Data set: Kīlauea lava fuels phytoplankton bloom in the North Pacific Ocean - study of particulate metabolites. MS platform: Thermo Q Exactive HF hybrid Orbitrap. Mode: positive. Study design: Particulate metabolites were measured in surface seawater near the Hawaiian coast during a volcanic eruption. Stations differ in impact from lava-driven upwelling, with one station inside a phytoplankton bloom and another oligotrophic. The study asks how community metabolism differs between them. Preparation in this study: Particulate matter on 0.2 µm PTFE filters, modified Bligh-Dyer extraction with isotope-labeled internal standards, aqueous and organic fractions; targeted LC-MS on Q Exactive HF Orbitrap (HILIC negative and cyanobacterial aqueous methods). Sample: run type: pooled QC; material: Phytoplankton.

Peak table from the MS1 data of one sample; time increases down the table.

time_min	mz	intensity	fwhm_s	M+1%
11.22	300.2898	3.5e4	6	-
11.23	299.2581	8.1e4	6	24
11.23	111.5222	5.2e4	18	-
11.25	199.9880	4.8e5	4	-
11.25	131.0350	4.2e4	3	-
11.26	94.5464	9.9e4	9	-
11.26	218.1571	3.1e4	6	-
11.28	144.9681	4.1e4	13	-
11.28	131.0351	4.1e4	8	-
11.29	156.9907	1.4e5	4	-
11.30	94.5463	1.0e5	6	-
11.31	114.0174	4.0e4	32	-
11.31	218.2115	3.1e4	45	-
11.32	102.0917	8.3e4	4	-
11.32	452.3949	4.0e4	4	-
11.32	163.0014	3.4e4	2	-
11.33	102.0258	4.6e4	15	-
11.34	111.0206	4.9e5	6	-
11.34	211.9876	6.7e4	196	-
11.35	94.5463	1.1e5	4	-
11.35	102.0917	1.0e5	5	-
11.35	122.5570	4.1e4	9	-
11.35	144.9947	4.0e4	4	-
11.36	228.2323	8.2e4	5	-
11.36	124.0411	4.7e4	3	-
11.36	293.9994	3.7e4	9	-
11.36	213.2835	3.6e4	12	-
11.36	214.9002	3.6e4	3	-
11.36	214.0640	3.6e4	28	-
11.36	171.1492	6.4e5	21	11
11.36	172.9564	4.5e5	14	-
11.36	98.5125	3.2e5	47	-
11.36	188.5635	2.5e5	7	-
11.36	95.0496	1.7e5	8	-
11.36	156.9907	1.5e5	2	-
11.36	199.1806	1.2e5	18	-
11.36	209.0767	1.0e5	1	-
11.36	167.5485	8.4e4	8	-
11.36	196.5497	5.7e4	4	-
11.36	108.0232	5.7e4	24	-
11.36	198.1854	5.0e4	19	-
11.36	274.0896	4.8e4	4	-
11.36	380.0952	4.3e4	14	-
11.37	408.3685	9.8e4	4	35
11.37	391.3419	9.4e4	5	27
11.37	189.0597	6.9e4	11	-
11.37	144.9707	4.9e4	3	-
11.37	160.0228	4.8e4	12	-
11.37	139.0071	3.1e4	5	-
11.37	186.1853	5.8e4	20	-
11.37	413.3239	4.4e4	5	-
11.37	276.9334	3.5e4	10	-
11.38	222.5996	6.0e4	15	-
11.38	199.0537	5.4e4	24	-
11.38	209.0767	1.1e5	3	-
11.38	364.3422	7.8e4	4	-
11.39	122.5382	3.7e4	5	-
11.39	183.9874	3.2e4	4	-
11.40	156.9907	1.5e5	4	-
11.40	324.8430	9.1e4	306	-
11.40	175.9131	5.3e4	244	-
11.40	131.0349	4.1e4	2	-
11.40	111.0206	4.5e5	2	-
11.40	307.9109	1.2e5	352	-
11.40	94.5460	1.2e5	4	-
11.40	369.2977	7.5e4	5	-
11.40	102.0422	5.9e4	8	-
11.40	122.5579	4.4e4	9	-
11.42	222.6015	5.0e4	2	-
11.42	111.0206	4.4e5	2	-
11.42	215.9800	2.9e5	468	-
11.42	169.0088	5.0e4	19	-
11.43	326.8400	1.1e5	360	-
11.43	209.0768	1.1e5	2	-
11.43	202.0035	6.4e4	278	-
11.43	403.2329	4.1e4	3	-
11.43	131.0350	3.8e4	3	-
11.44	111.0206	4.6e5	3	-
11.44	327.3371	3.5e4	4	-
11.44	94.5466	1.1e5	7	-
11.45	102.0917	1.0e5	8	-
11.45	102.0420	6.7e4	6	-
11.45	124.0412	5.7e4	4	-
11.45	111.5380	5.0e4	16	-
11.45	102.0258	4.8e4	21	-
11.45	122.5577	4.8e4	6	-
11.45	212.9860	3.6e4	21	-
11.46	102.0274	6.1e4	3	-
11.47	103.9559	2.2e5	14	-
11.47	109.5244	4.6e4	43	-
11.47	334.9298	3.2e4	10	-
11.47	369.1250	4.3e4	4	-
11.48	95.0496	1.3e5	5	-
11.49	172.9564	4.7e5	70	-
11.49	188.5634	1.7e5	3	-
11.49	131.0350	4.3e4	2	-
11.49	337.8569	3.8e4	61	-
11.49	190.0582	3.2e4	16	-
11.49	209.0768	9.3e4	8	-
11.50	313.2738	8.0e4	3	-
11.50	304.2999	3.3e4	6	-
11.50	103.0344	3.2e4	15	-
11.51	246.6591	2.2e5	3	26
11.51	331.2843	1.5e5	3	20
11.51	95.0496	1.3e5	2	-
11.51	214.9832	3.7e4	32	-
11.51	111.0206	4.5e5	8	-
11.51	226.1458	1.0e5	3	-
11.51	197.0202	6.8e4	32	-
11.51	415.2369	5.8e4	3	-
11.51	218.1572	4.0e4	18	-
11.52	188.5635	1.8e5	8	-
11.53	199.9880	4.6e5	4	6
11.53	95.0496	1.2e5	3	-
11.53	359.7445	3.5e4	5	-
11.53	327.8772	3.4e4	52	-
11.54	102.0415	6.0e4	12	-
11.54	131.0350	4.1e4	4	-
11.55	466.4104	3.5e4	3	-
11.55	220.0788	3.3e4	12	-
11.55	156.9906	1.4e5	2	-
11.55	449.3840	4.9e4	5	-
11.56	91.0296	1.2e5	124	-
11.56	304.6904	3.4e4	14	-
11.59	102.0917	8.6e4	5	-
11.59	124.0414	4.7e4	7	-
11.60	199.9880	4.5e5	3	5
11.60	102.0273	5.3e4	4	-
11.60	131.0351	4.2e4	5	-
11.60	111.0235	3.4e4	5	-
11.60	99.0141	3.1e4	8	-
11.61	214.9859	5.9e4	4	-
11.61	156.9907	1.5e5	5	-
11.62	124.0412	5.0e4	5	-
11.62	448.2907	3.7e4	4	-
11.64	199.9880	4.6e5	1	-
11.64	102.0917	8.1e4	2	-
11.64	342.3367	3.1e4	3	-
11.65	324.3262	5.2e4	4	-
11.65	156.9906	1.4e5	2	-
11.65	102.0917	9.7e4	4	-
11.65	340.8154	5.1e4	107	-
11.65	222.6009	5.0e4	5	-
11.66	199.9880	4.2e5	2	5
11.67	111.0206	4.7e5	11	-
11.67	102.0276	5.9e4	3	-
11.69	188.5634	1.3e5	3	-
11.69	111.5380	4.2e4	7	-
11.70	94.5459	1.2e5	4	-
11.70	335.8599	3.3e4	52	-
11.70	95.0496	9.9e4	3	-
11.70	131.0350	4.2e4	3	-
11.71	256.2635	2.8e5	4	21
11.71	124.0412	5.0e4	10	-
11.71	284.2949	4.4e4	3	-
11.72	122.5569	4.0e4	9	-
11.74	111.5380	3.7e4	2	-
11.74	111.5216	3.6e4	3	-
11.74	448.2907	3.4e4	4	-
11.74	124.0454	3.2e4	11	-
11.75	442.2442	3.4e4	6	-
11.75	102.0419	5.8e4	16	-
11.75	144.9940	4.7e4	4	-
11.75	200.9912	3.4e4	6	-
11.76	95.0496	8.9e4	3	-
11.77	251.0468	6.6e4	3	-
11.77	111.5216	5.2e4	3	-
11.77	524.4525	4.5e4	4	-
11.77	94.5461	1.1e5	8	-
11.77	102.0917	8.5e4	5	-
11.77	102.0276	5.8e4	3	-
11.77	122.5382	4.3e4	5	-
11.77	442.2453	3.8e4	5	-
11.79	103.9559	2.4e5	34	-
11.79	507.4260	6.7e4	4	28
11.79	481.2348	6.3e4	6	-
11.79	144.9706	4.3e4	5	-
11.80	476.2794	3.3e5	6	21
11.80	441.2422	1.9e5	7	-
11.80	122.5580	4.1e4	8	-
11.80	459.2527	5.1e4	6	-
11.81	504.3107	6.4e4	7	-
11.81	95.0496	8.0e4	3	-
11.85	188.5634	9.8e4	2	-
11.85	181.0145	1.3e5	100	-
11.85	123.5506	1.1e5	212	-
11.86	199.9880	7.4e5	2	7
11.86	260.0014	1.7e5	2	-
11.86	541.7952	1.5e5	2	-
11.86	531.8443	1.4e5	2	-
11.86	114.5587	1.2e5	308	-
11.86	126.0055	1.0e5	2	-
11.86	215.9833	9.7e4	7	-
11.86	490.8176	7.9e4	1	-
11.86	111.5222	6.6e4	3	-
11.86	146.5187	6.2e4	2	-
11.86	275.8890	6.0e4	1	-
11.86	153.0110	5.9e4	3	-
11.86	222.6001	5.6e4	12	-
11.86	197.9927	5.3e4	3	-
11.86	141.9836	5.2e4	7	-
11.86	218.9747	5.1e4	2	-
11.86	102.0422	4.5e4	10	-
11.86	276.9335	4.5e4	3	-
11.86	183.0099	4.4e4	13	-
11.86	189.9591	4.3e4	2	-
11.86	173.9887	4.3e4	2	-
11.86	133.5301	3.5e4	10	-
11.86	111.0206	7.0e5	3	-
11.86	131.5336	5.0e5	137	-
11.86	169.9774	4.0e5	3	-
11.86	303.8838	2.5e5	2	-
11.86	156.9907	2.3e5	8	-
11.86	228.9332	2.1e5	2	-
11.86	132.5313	1.9e5	15	-
11.86	535.8388	1.7e5	2	-
11.86	190.9826	1.6e5	2	-
11.86	188.5634	1.5e5	2	-
11.86	508.8285	1.1e5	2	-
11.86	95.0496	1.1e5	1	-
11.86	132.0353	6.1e4	3	-
11.86	207.0176	5.6e4	6	-
11.86	270.9101	5.3e4	2	-
11.86	124.0413	5.3e4	2	-
11.86	658.7224	5.0e4	1	-
11.86	169.0088	4.7e4	58	-
11.86	302.8863	4.5e4	1	-
11.86	168.4838	4.5e4	1	-
11.86	617.6960	4.3e4	1	-
11.86	113.5177	4.1e4	4	-
11.87	170.4693	2.0e5	2	-
11.87	494.8120	1.6e5	2	-
11.87	94.5460	1.4e5	5	-
11.87	287.3969	6.0e4	1	-
11.87	227.9354	4.5e4	1	-
11.87	90.5075	3.7e4	6	-
11.87	212.4462	3.6e4	1	-
11.87	533.8430	3.6e4	2	-
11.87	167.5484	6.7e4	3	-
11.87	122.5564	5.1e4	4	-
11.87	131.0350	3.8e4	7	-
11.88	358.3680	8.0e4	4	24
11.88	293.9304	3.2e4	18	-
11.89	95.0496	1.1e5	2	-
11.89	102.0412	6.8e4	5	-
11.89	144.9938	5.5e4	4	-
11.89	328.3211	4.8e4	3	-
11.91	448.3635	7.0e4	4	-
11.91	409.3137	4.2e4	4	-
11.91	111.5380	4.2e4	6	-
11.91	420.3320	8.0e5	3	26
11.91	171.1379	3.8e5	3	13
11.92	403.3055	2.7e5	3	21
11.92	188.5634	1.3e5	3	-
11.92	340.3211	1.0e5	3	-
11.93	131.0350	4.3e4	5	-
11.94	111.0206	4.3e5	6	-
11.94	124.0413	5.0e4	6	-
11.94	282.2792	2.9e5	3	21
11.94	209.0768	8.3e4	25	-
11.94	111.5379	3.2e4	2	-
11.95	199.9881	4.0e5	4	5
11.96	214.9862	6.8e4	31	-
11.96	94.5460	9.7e4	3	-
11.97	188.5634	1.6e5	6	-
11.97	156.9907	1.2e5	6	-
11.97	144.9957	3.9e4	9	-
11.98	565.4676	4.9e4	4	-
11.98	111.5380	3.9e4	2	-
11.99	95.0496	9.5e4	2	-
11.99	122.5386	3.7e4	3	-
11.99	404.3007	3.2e4	7	-
12.00	582.4942	3.3e4	4	-
12.00	131.0349	3.9e4	2	-
12.01	94.5463	9.6e4	7	-
12.02	199.9880	3.7e5	2	-
12.02	131.0350	4.4e4	3	-
12.03	95.0496	8.8e4	3	-
12.03	222.6001	5.0e4	12	-
12.03	111.5222	4.1e4	14	-
12.04	111.0205	3.6e5	1	-
12.04	111.5380	3.5e4	2	-
12.04	197.0201	5.3e4	2	-
12.05	124.0451	3.3e4	9	-
12.06	111.0206	3.5e5	5	-
12.06	494.8118	6.8e4	2	-
12.06	535.8386	6.7e4	2	-
12.06	95.0496	9.2e4	1	-
12.07	188.5634	1.3e5	3	-
12.07	94.5466	9.4e4	8	-
12.07	173.9161	7.7e4	477	-
12.07	102.0410	6.2e4	15	-
12.09	209.0768	6.6e4	28	-
12.10	130.5218	1.1e5	263	-
12.10	183.9449	3.7e4	40	-
12.11	124.0411	4.8e4	3	-
12.11	122.5568	3.3e4	3	-
12.12	359.3156	2.6e5	3	24
12.12	486.2428	3.6e4	3	-
12.12	491.1981	3.2e4	3	-
12.12	248.1477	3.2e4	2	-
12.12	381.2976	3.2e4	2	-
12.12	260.6748	2.3e5	3	31
12.12	341.3051	1.1e5	3	28
12.12	102.0917	9.8e4	20	-
12.12	443.2682	6.7e4	3	34
12.12	131.0351	3.9e4	11	-
12.13	240.1615	1.3e5	3	31
12.13	488.2396	3.6e4	2	-
12.14	156.9907	1.3e5	13	-
12.14	188.5634	1.1e5	2	-
12.14	111.5379	3.5e4	3	-
12.14	376.3423	3.3e4	4	-
12.14	102.0274	5.9e4	17	-
12.14	122.5385	4.2e4	11	-
12.14	102.0426	3.5e4	11	-
12.14	144.9964	3.1e4	5	-
12.16	91.0296	1.3e5	54	-
12.17	188.5635	1.2e5	2	-
12.18	200.0076	7.5e5	475	-
12.18	199.0139	1.5e5	431	-
12.18	124.0413	4.9e4	7	-
12.19	111.5380	4.4e4	5	-
12.19	122.5566	4.0e4	7	-
12.20	98.5125	2.7e5	97	-
12.21	111.0206	4.3e5	10	-
12.21	222.6017	3.7e4	3	-
12.22	94.5459	9.7e4	5	-
12.22	95.0496	8.4e4	7	-
12.22	428.3374	6.1e4	3	34
12.23	103.9559	2.4e5	32	-
12.24	188.5634	1.1e5	8	-
12.25	124.0412	4.2e4	2	-
12.25	102.0425	3.4e4	4	-
12.26	199.9880	3.5e5	3	-
12.28	111.0206	4.0e5	3	-
12.28	122.5575	3.8e4	4	-
12.29	156.9906	1.1e5	2	-
12.30	111.5222	4.0e4	10	-
12.30	131.0351	4.7e4	3	-
12.31	124.0413	4.9e4	7	-
12.32	111.0205	4.0e5	2	-
12.32	94.5460	1.1e5	5	-
12.32	222.5995	5.0e4	4	-
12.33	156.9906	1.2e5	3	-
12.33	214.9862	5.6e4	32	-
12.33	111.5379	3.7e4	4	-
12.35	188.5634	1.1e5	16	-
12.35	95.0496	8.2e4	5	-
12.35	102.0917	1.1e5	19	-
12.39	284.2948	2.8e5	3	20
12.39	201.0109	5.3e4	301	-
12.39	111.5379	4.3e4	4	-
12.39	199.9880	3.6e5	6	-
12.39	111.5411	2.1e5	96	-
12.39	103.0323	1.2e5	78	-
12.39	94.5459	9.6e4	3	-
12.39	222.6001	5.0e4	8	-
12.40	124.0414	4.5e4	9	-
12.43	111.5379	4.5e4	2	-
12.44	199.9880	3.3e5	2	-
12.44	102.0411	5.8e4	21	-
12.44	144.9937	5.0e4	13	-
12.46	122.5563	4.5e4	17	-
12.46	111.0206	4.2e5	9	-
12.46	95.0496	7.9e4	3	-
12.46	111.5220	4.1e4	5	-
12.48	111.5380	3.6e4	3	-
12.48	133.5301	3.1e4	18	-
12.49	143.0605	3.1e5	375	-
12.50	199.9881	3.4e5	7	-
12.50	144.9709	4.8e4	3	-
12.50	122.5386	4.2e4	3	-
12.51	156.9907	1.2e5	16	-
12.52	94.5463	9.8e4	9	-
12.52	214.9832	3.3e4	29	-
12.52	222.6008	4.6e4	8	-
12.53	95.0496	7.9e4	2	-
12.53	197.0202	5.0e4	39	-
12.53	111.5221	3.6e4	7	-
12.54	111.0205	3.8e5	1	-
12.54	94.5461	9.5e4	8	-
12.54	131.0350	4.5e4	10	-
12.54	111.5379	4.2e4	3	-
12.55	310.3105	3.7e4	4	-
12.57	111.0206	3.8e5	4	-
12.57	95.0496	7.0e4	6	-
12.57	394.8275	4.5e4	50	-
12.57	124.0413	4.2e4	6	-
12.59	122.5382	4.1e4	4	-
12.61	144.9706	5.8e4	6	-
12.61	102.0273	5.8e4	5	-
12.61	209.0767	5.1e4	7	-
12.62	172.9564	3.6e5	65	-
12.64	124.0413	4.4e4	6	-
12.65	94.5463	1.0e5	4	-
12.65	131.0350	3.9e4	3	-
12.65	111.5380	3.5e4	5	-
12.67	95.0496	6.7e4	2	-
12.68	102.0917	8.3e4	2	-
